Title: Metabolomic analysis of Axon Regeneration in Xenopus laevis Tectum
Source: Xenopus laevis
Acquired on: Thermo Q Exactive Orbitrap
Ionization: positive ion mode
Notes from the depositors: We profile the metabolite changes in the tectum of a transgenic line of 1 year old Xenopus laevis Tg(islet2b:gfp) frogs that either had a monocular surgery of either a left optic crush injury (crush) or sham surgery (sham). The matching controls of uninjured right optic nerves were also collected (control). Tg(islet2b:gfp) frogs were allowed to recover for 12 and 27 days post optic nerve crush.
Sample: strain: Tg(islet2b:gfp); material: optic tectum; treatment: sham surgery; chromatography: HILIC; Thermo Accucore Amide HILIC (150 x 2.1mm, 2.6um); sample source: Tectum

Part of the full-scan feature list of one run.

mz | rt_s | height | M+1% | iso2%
460.3100 | 15 | 1.0e5 | - | -
425.2859 | 15 | 1.0e5 | - | -
155.1539 | 15 | 1.0e5 | - | -
205.1906 | 15 | 9.7e4 | - | -
659.3512 | 15 | 9.3e4 | 45 | -
368.2882 | 15 | 9.2e4 | - | -
302.2834 | 15 | 9.2e4 | - | -
122.0963 | 15 | 9.2e4 | - | -
465.2601 | 15 | 9.1e4 | - | -
326.2527 | 15 | 9.1e4 | - | -
145.1332 | 15 | 9.1e4 | - | -
342.1007 | 15 | 9.0e4 | - | -
183.1618 | 15 | 9.0e4 | - | -
370.3668 | 15 | 8.9e4 | - | -
439.2208 | 15 | 8.7e4 | - | -
796.5394 | 15 | 8.6e4 | 41 | -
387.0860 | 15 | 8.6e4 | - | -
499.2209 | 15 | 8.6e4 | - | -
97.0762 | 15 | 8.5e4 | - | -
144.1380 | 15 | 8.5e4 | - | -
150.1274 | 15 | 8.5e4 | - | -
417.2080 | 15 | 8.2e4 | - | -
400.3045 | 15 | 8.1e4 | - | -
174.1485 | 15 | 8.1e4 | - | -
541.2606 | 15 | 8.0e4 | - | -
495.0891 | 15 | 8.0e4 | - | -
389.2496 | 15 | 7.9e4 | - | -
482.4034 | 15 | 7.7e4 | - | -
240.9664 | 15 | 7.6e4 | - | -
638.4009 | 15 | 7.6e4 | - | -
703.3772 | 15 | 7.4e4 | 59 | -
391.1922 | 15 | 7.3e4 | - | -
136.1118 | 15 | 7.3e4 | - | -
669.4160 | 15 | 7.2e4 | - | -
115.1230 | 15 | 7.2e4 | - | -
186.1848 | 15 | 7.2e4 | - | -
120.0807 | 15 | 7.2e4 | - | -
156.0417 | 15 | 7.2e4 | - | -
285.2894 | 15 | 7.1e4 | - | -
87.0920 | 15 | 7.1e4 | - | -
350.1658 | 15 | 7.1e4 | - | -
196.1439 | 15 | 7.0e4 | - | -
144.9819 | 24 | 1.1e6 | - | -
228.2682 | 24 | 1.1e6 | - | -
118.0863 | 24 | 8.4e5 | - | -
409.1825 | 24 | 8.0e5 | - | -
321.1302 | 24 | 7.0e5 | 17 | -
453.2085 | 24 | 7.0e5 | 20 | -
87.0920 | 24 | 4.9e5 | - | -
497.2346 | 24 | 4.9e5 | 21 | -
449.2861 | 24 | 4.8e5 | - | -
146.9801 | 24 | 4.6e5 | - | -
308.2424 | 24 | 4.1e5 | 11 | -
729.4170 | 24 | 4.0e5 | - | -
202.1797 | 24 | 3.8e5 | - | -
372.2582 | 24 | 3.8e5 | - | -
91.0545 | 24 | 3.7e5 | - | -
285.3273 | 24 | 3.6e5 | - | -
516.3881 | 24 | 3.5e5 | - | -
121.0162 | 24 | 3.4e5 | - | -
499.2211 | 24 | 3.2e5 | - | -
195.1224 | 24 | 3.1e5 | - | -
215.1249 | 24 | 3.1e5 | - | -
465.2600 | 24 | 3.1e5 | - | -
506.3232 | 24 | 3.0e5 | 33 | 43
240.1800 | 24 | 3.0e5 | - | -
145.1333 | 24 | 2.7e5 | - | -
165.1384 | 24 | 2.6e5 | - | -
240.9666 | 24 | 2.6e5 | - | -
122.0965 | 24 | 2.6e5 | - | -
255.1561 | 24 | 2.6e5 | - | -
144.1380 | 24 | 2.5e5 | - | -
186.1849 | 24 | 2.4e5 | - | -
416.2843 | 24 | 2.4e5 | - | -
550.3491 | 24 | 2.3e5 | 49 | -
169.1696 | 24 | 2.3e5 | - | -
439.2212 | 24 | 2.1e5 | - | -
703.3776 | 24 | 2.1e5 | - | -
145.1697 | 24 | 1.8e5 | - | -
389.1767 | 24 | 1.8e5 | - | -
389.2499 | 24 | 1.7e5 | - | -
268.2110 | 24 | 1.7e5 | - | -
830.5012 | 24 | 1.7e5 | - | -
296.2425 | 24 | 1.6e5 | - | -
462.2971 | 24 | 1.6e5 | - | -
183.1489 | 24 | 1.6e5 | - | -
405.0522 | 24 | 1.5e5 | - | -
280.1902 | 24 | 1.5e5 | - | -
285.2897 | 24 | 1.5e5 | - | -
594.3750 | 24 | 1.4e5 | - | -
485.2441 | 24 | 1.4e5 | - | -
140.0680 | 24 | 1.4e5 | - | -
126.1277 | 24 | 1.4e5 | - | -
148.0965 | 24 | 1.4e5 | - | -
326.2528 | 24 | 1.3e5 | - | -
205.1907 | 24 | 1.3e5 | - | -
158.9638 | 24 | 1.3e5 | - | -
617.3221 | 24 | 1.2e5 | - | -
283.1743 | 24 | 1.1e5 | - | -
604.4409 | 24 | 1.1e5 | - | -
240.2683 | 24 | 1.1e5 | - | -
173.0781 | 24 | 1.0e5 | - | -
638.4008 | 24 | 9.5e4 | - | -
137.0456 | 24 | 9.4e4 | - | -
354.2839 | 24 | 9.4e4 | - | -
238.2272 | 24 | 8.7e4 | - | -
181.1695 | 24 | 8.5e4 | - | -
129.1021 | 24 | 8.3e4 | - | -
87.7112 | 24 | 8.3e4 | - | -
614.4814 | 24 | 7.5e4 | - | -
553.3123 | 25 | 1.1e6 | - | -
587.2734 | 25 | 1.0e6 | 29 | 33
664.4613 | 25 | 1.0e6 | 37 | -
432.2792 | 25 | 1.0e6 | 24 | -
349.1823 | 25 | 1.0e6 | 16 | -
522.3180 | 25 | 1.0e6 | 30 | 35
365.1563 | 25 | 9.5e5 | 18 | -
123.0791 | 25 | 9.4e5 | - | -
631.2994 | 25 | 9.2e5 | 32 | 36
326.3773 | 25 | 9.1e5 | 23 | -
318.2784 | 25 | 9.0e5 | 20 | -
641.3646 | 25 | 8.9e5 | 34 | -
698.4223 | 25 | 8.5e5 | 40 | 27
675.3256 | 25 | 8.4e5 | 33 | 38
296.2940 | 25 | 8.0e5 | 25 | -
493.3123 | 25 | 7.9e5 | 32 | -
100.1124 | 25 | 7.5e5 | - | -
685.3909 | 25 | 7.5e5 | 30 | -
476.3054 | 25 | 7.4e5 | 24 | -
277.1134 | 25 | 7.3e5 | - | -
130.1589 | 25 | 7.2e5 | - | -
393.2083 | 25 | 7.0e5 | 20 | -
328.2321 | 25 | 6.8e5 | 13 | -
509.2864 | 25 | 6.8e5 | 33 | -
155.1442 | 25 | 6.8e5 | - | -
527.2732 | 25 | 6.6e5 | 28 | 24
312.2889 | 25 | 6.4e5 | - | -
242.2837 | 25 | 6.4e5 | - | -
543.2471 | 25 | 6.3e5 | - | -
708.4876 | 25 | 6.2e5 | 44 | 6
444.3307 | 25 | 6.1e5 | 27 | -
270.2785 | 25 | 6.1e5 | - | -
314.3045 | 25 | 6.1e5 | 16 | -
537.3384 | 25 | 5.8e5 | 28 | -
313.1977 | 25 | 5.8e5 | - | -
719.3516 | 25 | 5.7e5 | - | -
119.1180 | 25 | 5.6e5 | - | -
132.0031 | 25 | 5.6e5 | - | -
129.1386 | 25 | 5.6e5 | - | -
348.3252 | 25 | 5.5e5 | - | -
196.2056 | 25 | 5.4e5 | - | -
368.4242 | 25 | 5.2e5 | 16 | -
337.1455 | 25 | 5.2e5 | 22 | -
331.2082 | 25 | 5.1e5 | - | -
478.2917 | 25 | 5.0e5 | 35 | 36
581.3644 | 25 | 5.0e5 | 36 | -
121.9744 | 25 | 4.9e5 | - | -
90.9770 | 25 | 4.8e5 | - | -
370.3670 | 25 | 4.7e5 | - | -
742.4482 | 25 | 4.7e5 | 42 | 38
302.2836 | 25 | 4.5e5 | - | -
277.1043 | 25 | 4.5e5 | - | -
81.9883 | 25 | 4.4e5 | - | -
330.3146 | 25 | 4.4e5 | - | -
520.3315 | 25 | 4.4e5 | 25 | -
270.3148 | 25 | 4.3e5 | - | -
366.2913 | 25 | 4.3e5 | 19 | 34
356.3150 | 25 | 4.1e5 | - | -
763.3783 | 25 | 4.1e5 | - | -
160.1330 | 25 | 4.1e5 | - | -
101.1076 | 25 | 4.0e5 | - | -
483.2472 | 25 | 4.0e5 | - | -
752.5140 | 25 | 4.0e5 | 32 | -
312.3616 | 25 | 4.0e5 | - | -
472.3621 | 25 | 3.9e5 | 25 | -
437.2345 | 25 | 3.9e5 | 23 | -
338.2600 | 25 | 3.9e5 | - | -
114.1278 | 25 | 3.8e5 | - | -
141.1383 | 25 | 3.8e5 | - | -
541.2608 | 25 | 3.7e5 | - | -
182.1900 | 25 | 3.7e5 | - | -
208.1176 | 25 | 3.5e5 | - | -
571.2992 | 25 | 3.5e5 | 35 | 41
108.0810 | 25 | 3.5e5 | - | -
371.0913 | 25 | 3.4e5 | 25 | -
94.0655 | 25 | 3.4e5 | - | -
127.1229 | 25 | 3.3e5 | - | -
374.3407 | 25 | 3.3e5 | - | -
97.0764 | 25 | 3.2e5 | - | -
786.4743 | 25 | 3.2e5 | 43 | 33
106.0653 | 25 | 3.2e5 | - | -
615.3254 | 25 | 3.2e5 | - | -
158.1537 | 25 | 3.1e5 | - | -
481.2606 | 25 | 3.0e5 | - | -
659.3514 | 25 | 3.0e5 | 36 | -
212.1488 | 25 | 2.9e5 | - | -
414.3357 | 25 | 2.9e5 | - | -
625.3905 | 25 | 2.7e5 | 45 | -
150.1275 | 25 | 2.7e5 | - | -
545.2444 | 25 | 2.7e5 | - | -
